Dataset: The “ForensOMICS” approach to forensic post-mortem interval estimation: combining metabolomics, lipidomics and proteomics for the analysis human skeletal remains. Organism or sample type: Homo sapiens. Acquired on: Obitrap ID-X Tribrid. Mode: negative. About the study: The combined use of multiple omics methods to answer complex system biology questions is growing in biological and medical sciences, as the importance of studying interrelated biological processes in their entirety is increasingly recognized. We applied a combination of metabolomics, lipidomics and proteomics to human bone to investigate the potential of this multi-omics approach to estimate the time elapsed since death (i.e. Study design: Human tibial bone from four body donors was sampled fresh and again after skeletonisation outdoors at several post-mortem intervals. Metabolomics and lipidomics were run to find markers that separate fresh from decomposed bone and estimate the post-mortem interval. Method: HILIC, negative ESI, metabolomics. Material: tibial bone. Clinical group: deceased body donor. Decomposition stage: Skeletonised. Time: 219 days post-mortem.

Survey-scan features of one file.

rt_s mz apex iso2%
429 662.839 2.9e4 -
429 837.613 2.9e4 -
429 422.111 2.7e4 -
430 578.365 4.1e4 -
430 668.506 2.7e4 -
430 622.469 5.8e4 38
430 1133.743 5.4e4 -
430 637.321 3.3e4 -
430 656.822 2.7e4 -
431 1123.714 1.1e5 -
431 685.526 9.4e4 -
431 730.327 9.0e4 -
431 511.174 6.6e4 -
431 1125.716 6.6e4 -
431 727.387 5.3e4 -
431 831.560 3.5e4 -
431 732.328 3.2e4 -
431 790.403 3.0e4 -
431 878.599 2.7e4 -
432 630.471 9.9e4 -
432 756.351 3.1e4 -
432 697.574 2.9e4 -
432 727.435 5.9e4 -
432 488.322 4.3e4 -
432 625.381 3.2e4 -
433 643.424 2.7e4 -
433 705.438 1.2e5 17
433 788.585 6.2e4 -
433 676.525 4.6e4 -
433 686.530 3.6e4 -
433 1127.893 3.5e4 -
433 687.540 3.5e4 -
433 637.550 2.8e4 -
433 771.611 2.8e4 -
433 359.261 2.7e4 -
434 696.460 1.1e5 39
434 723.478 4.6e4 -
434 654.529 4.2e4 -
434 775.483 3.5e4 -
435 680.526 7.4e4 -
435 631.450 1.2e5 -
435 690.505 9.3e4 -
435 675.542 8.7e4 -
435 816.573 6.9e4 -
435 703.537 4.6e4 -
435 553.434 4.4e4 -
435 713.529 3.7e4 -
435 693.421 3.5e4 -
435 991.959 3.2e4 -
435 562.518 3.1e4 -
435 799.554 3.0e4 -
435 761.410 3.0e4 -
436 941.835 1.2e5 36
436 699.437 5.5e4 -
436 531.453 5.5e4 42
436 794.610 5.5e4 -
436 636.480 4.5e4 -
436 489.393 1.5e5 -
436 631.524 1.3e5 -
436 827.749 1.2e5 -
436 682.521 8.7e4 -
436 963.622 5.5e4 -
436 899.788 5.5e4 -
436 773.539 5.1e4 -
436 767.425 4.9e4 -
436 625.433 4.4e4 -
436 655.459 3.5e4 -
437 947.610 7.6e4 -
437 730.516 3.4e4 -
437 901.622 3.2e4 -
437 656.461 2.9e4 -
437 498.486 2.9e4 -
438 823.606 1.2e5 -
438 666.489 1.1e5 -
438 467.445 8.4e4 -
438 914.744 7.9e4 -
438 768.596 5.9e4 -
438 817.576 3.9e4 -
438 591.533 3.6e4 -
438 874.610 3.1e4 -
438 556.492 1.1e5 -
438 546.464 4.6e4 -
438 642.529 3.8e4 -
438 700.443 3.5e4 -
439 552.497 8.1e4 -
439 763.458 3.4e4 -
439 637.514 3.3e4 -
439 875.606 3.0e4 -
439 1181.742 3.0e4 -
439 665.472 1.0e5 -
439 790.558 9.3e4 40
439 849.573 7.9e4 -
439 868.574 7.2e4 -
439 921.596 5.2e4 -
439 1019.609 5.1e4 -
439 716.469 4.0e4 -
439 1171.715 4.0e4 69
440 797.590 1.0e5 -
440 699.542 5.5e4 -
440 838.479 4.8e4 -
440 1032.755 4.2e4 -
440 832.453 2.9e4 -
441 770.492 1.2e5 -
441 989.638 5.8e4 -
442 626.534 1.5e5 -
442 820.620 3.1e4 -
442 808.622 9.2e4 -
442 814.657 8.5e4 -
442 500.430 8.2e4 -
442 793.594 7.7e4 -
443 871.608 5.0e4 -
443 597.483 4.9e4 -
443 643.525 4.8e4 -
443 859.650 4.7e4 -
443 535.383 4.5e4 -
443 618.504 3.5e4 -
443 799.591 3.5e4 -
443 740.511 3.3e4 -
443 778.563 9.3e4 39
443 380.271 5.8e4 -
443 933.572 5.6e4 -
443 594.508 5.5e4 -
443 917.600 4.6e4 -
443 814.547 4.6e4 -
443 796.507 4.1e4 -
443 669.544 4.0e4 -
443 858.718 3.8e4 -
443 701.606 3.6e4 -
443 837.579 2.9e4 -
443 855.558 2.8e4 -
443 674.510 2.7e4 -
444 570.463 8.9e4 -
444 572.479 8.8e4 40
444 696.484 4.2e4 -
444 694.474 3.5e4 -
444 697.487 3.2e4 -
444 584.482 3.1e4 -
444 589.427 5.2e4 -
445 607.507 4.3e4 -
445 470.420 3.5e4 -
445 1137.728 3.2e4 -
445 612.388 3.0e4 -
445 611.498 2.9e4 -
445 1188.797 2.8e4 -
446 631.524 1.1e5 16
446 624.519 5.4e4 -
446 570.508 1.0e5 -
446 967.850 6.6e4 35
446 682.520 6.6e4 -
446 853.764 6.4e4 25
446 966.562 5.9e4 -
446 560.479 5.5e4 -
446 657.466 4.7e4 -
446 851.596 4.1e4 -
446 841.566 4.0e4 -
446 770.567 3.3e4 -
446 706.542 3.2e4 -
446 583.213 3.1e4 -
446 799.427 3.1e4 -
446 725.453 2.7e4 -
447 843.581 9.2e4 -
447 899.578 8.2e4 -
447 1138.731 3.0e4 -
447 872.559 1.4e5 22
447 940.546 5.0e4 -
447 820.564 4.5e4 -
448 911.569 4.4e4 -
448 713.558 4.3e4 -
448 794.545 3.3e4 -
448 965.637 3.2e4 -
449 902.745 1.6e5 22
449 961.625 1.1e5 -
449 915.636 5.8e4 -
449 787.555 3.1e4 -
449 557.468 2.7e4 -
449 676.525 5.8e4 -
449 864.639 4.6e4 -
449 1008.533 2.9e4 -
449 1034.549 2.8e4 -
450 595.447 5.9e4 -
450 732.513 4.2e4 -
450 967.565 4.0e4 -
450 1161.233 3.6e4 79
450 679.471 3.1e4 -
450 744.620 3.0e4 -
450 918.631 2.9e4 -
450 898.575 1.6e5 -
450 720.504 8.7e4 -
450 587.429 3.3e4 -
451 473.398 1.3e5 -
451 509.375 1.3e5 28
451 548.511 1.1e5 -
451 726.610 8.7e4 -
451 536.391 3.0e4 -
451 935.611 8.5e4 -
451 1160.234 3.5e4 -
451 713.413 2.9e4 -
452 771.611 5.0e4 -
452 788.587 3.6e4 -
452 512.175 2.9e4 -
452 729.629 2.7e4 -
453 811.605 1.4e5 45
453 673.560 8.6e4 -
453 583.388 4.1e4 -
453 884.735 3.7e4 -
453 889.621 3.3e4 -
453 936.614 4.4e4 -
453 623.523 4.1e4 -
453 827.626 2.9e4 -
454 892.614 7.4e4 -
454 651.497 7.3e4 -
454 825.534 4.7e4 -
454 421.278 3.6e4 -
454 758.492 3.3e4 -
454 893.518 3.2e4 -
454 584.391 2.7e4 -
454 757.547 1.4e5 -
454 801.609 4.6e4 -
454 790.602 3.3e4 -
454 909.611 2.8e4 -
455 928.761 5.2e4 -
455 573.523 5.2e4 -
455 743.617 4.5e4 -
455 701.606 3.5e4 -
456 1168.254 1.1e5 55
456 509.492 9.8e4 -
456 1139.280 4.6e4 -
456 1138.280 3.4e4 -
456 663.566 9.6e4 -
456 1167.253 9.3e4 -
456 1046.770 5.1e4 -
456 570.508 4.8e4 -
457 810.523 1.0e5 -
457 377.243 3.7e4 -
457 730.537 3.7e4 -
457 878.509 3.6e4 -
457 920.482 2.8e4 -
457 756.551 1.6e5 -
457 902.635 7.6e4 -
457 852.494 5.0e4 -
457 824.540 3.4e4 -
458 784.508 1.1e5 -
458 1047.774 4.1e4 -
458 489.285 2.9e4 -
458 632.346 2.8e4 -
459 765.633 8.5e4 -
459 845.414 6.4e4 -
459 755.350 5.7e4 -
459 920.598 5.0e4 -
459 681.505 4.5e4 -
459 739.535 3.2e4 -
459 611.381 3.1e4 -
459 698.410 2.8e4 -
459 648.368 1.4e5 -
459 726.384 1.0e5 -
459 753.544 8.0e4 -
459 877.550 6.6e4 -
459 633.341 6.4e4 -
459 789.559 3.7e4 -
459 1071.684 3.6e4 -
459 640.550 3.2e4 -
459 701.584 3.1e4 -
459 913.601 3.1e4 -
459 561.302 2.7e4 -
460 631.345 5.1e4 -
460 847.604 4.8e4 -
460 689.582 3.6e4 -
460 495.360 3.2e4 -
460 700.410 2.9e4 -
460 520.390 2.7e4 -
460 600.520 1.4e5 -
460 617.508 4.3e4 -
460 792.583 3.6e4 -
460 714.496 3.6e4 -
460 790.403 3.4e4 -
460 840.470 2.8e4 -
460 852.601 2.7e4 -
461 876.620 4.1e4 -
461 843.567 3.8e4 -
461 598.427 1.1e5 -
461 590.489 1.0e5 29
461 775.579 7.7e4 -
461 972.714 4.1e4 -
461 911.553 2.8e4 -
462 621.471 3.5e4 -
462 1034.628 2.9e4 -
463 609.555 1.1e5 -
463 605.476 5.4e4 -
463 729.553 5.2e4 -
463 938.661 4.8e4 -
463 1045.624 3.6e4 -
463 766.575 3.4e4 -
463 578.554 3.2e4 -
463 618.520 1.6e5 -
463 977.638 1.4e5 22
463 694.490 8.1e4 -
463 536.503 8.0e4 -
463 595.485 7.0e4 -
463 796.594 5.0e4 -
463 723.532 4.0e4 -
463 1120.017 3.8e4 -
463 690.533 3.0e4 -
463 634.470 2.9e4 -
463 799.428 2.8e4 -
464 1109.989 1.3e5 61
464 648.485 7.6e4 -
464 620.519 5.4e4 -
464 1033.625 4.5e4 -
464 676.516 8.8e4 -
464 616.428 8.3e4 95
465 509.492 1.5e5 -
465 818.588 1.3e5 -
465 699.492 7.9e4 -
465 1003.652 7.7e4 -
465 878.552 4.9e4 -
465 755.541 4.6e4 -
465 840.567 4.5e4 -
465 553.329 2.8e4 -
466 634.516 1.6e5 28
466 697.575 1.2e5 22
466 626.536 9.7e4 -
466 536.508 9.6e4 -
466 612.518 9.2e4 -
466 602.490 5.0e4 -
466 814.569 5.0e4 -
466 661.535 4.4e4 -
466 758.521 3.8e4 -
466 775.549 2.7e4 -
466 777.609 8.1e4 -
466 560.479 5.5e4 -
466 762.562 4.9e4 -
466 712.531 3.8e4 -
466 603.494 3.3e4 -
466 886.575 2.8e4 -
467 570.508 1.3e5 -
467 616.505 4.3e4 -
467 756.462 2.8e4 -
467 743.616 3.3e4 -
467 724.870 2.9e4 -
468 704.520 8.3e4 -
468 675.549 2.7e4 -
468 658.560 1.2e5 -
468 648.532 1.1e5 -
468 960.713 5.9e4 -
468 912.766 5.2e4 -
469 749.547 4.0e4 -
469 830.589 1.5e5 12
469 635.570 7.9e4 -
469 614.489 6.3e4 -
469 844.603 6.2e4 -
469 652.563 4.1e4 -
469 873.665 4.0e4 -
469 466.171 3.7e4 -
469 810.715 3.4e4 -
469 898.576 2.9e4 -
470 651.565 3.8e4 -
470 961.717 3.5e4 -
470 741.601 3.3e4 -
470 417.285 2.7e4 -
471 723.502 8.7e4 -
471 866.509 3.2e4 -
471 523.507 2.9e4 -
471 681.522 6.7e4 -
471 822.610 3.2e4 -
471 1047.773 2.7e4 -
472 624.518 1.3e5 -
472 798.522 6.1e4 -
472 919.597 5.9e4 -
472 873.607 4.6e4 -
472 771.583 3.8e4 -
472 719.522 2.8e4 -
472 696.537 1.5e5 15
472 563.502 1.5e5 -
472 561.523 1.1e5 -
472 537.487 6.7e4 -
472 582.543 6.6e4 -
472 667.561 4.5e4 -
472 689.558 3.7e4 -
472 932.646 3.7e4 -
472 887.460 3.6e4 -
472 789.473 3.3e4 -
472 846.414 3.3e4 -
472 832.562 3.0e4 -
472 597.427 3.0e4 -
473 782.612 7.5e4 -
473 607.456 5.0e4 -
473 613.423 4.4e4 -
473 912.601 3.6e4 -
473 377.242 3.4e4 -
473 491.316 3.1e4 -
473 811.647 2.8e4 -
474 545.455 1.3e5 -
474 711.459 5.0e4 42
474 617.585 3.8e4 -
474 734.520 3.0e4 -
474 626.534 6.6e4 -
474 801.570 4.6e4 -
474 787.606 2.9e4 -
475 924.651 5.3e4 -
476 789.610 4.6e4 -
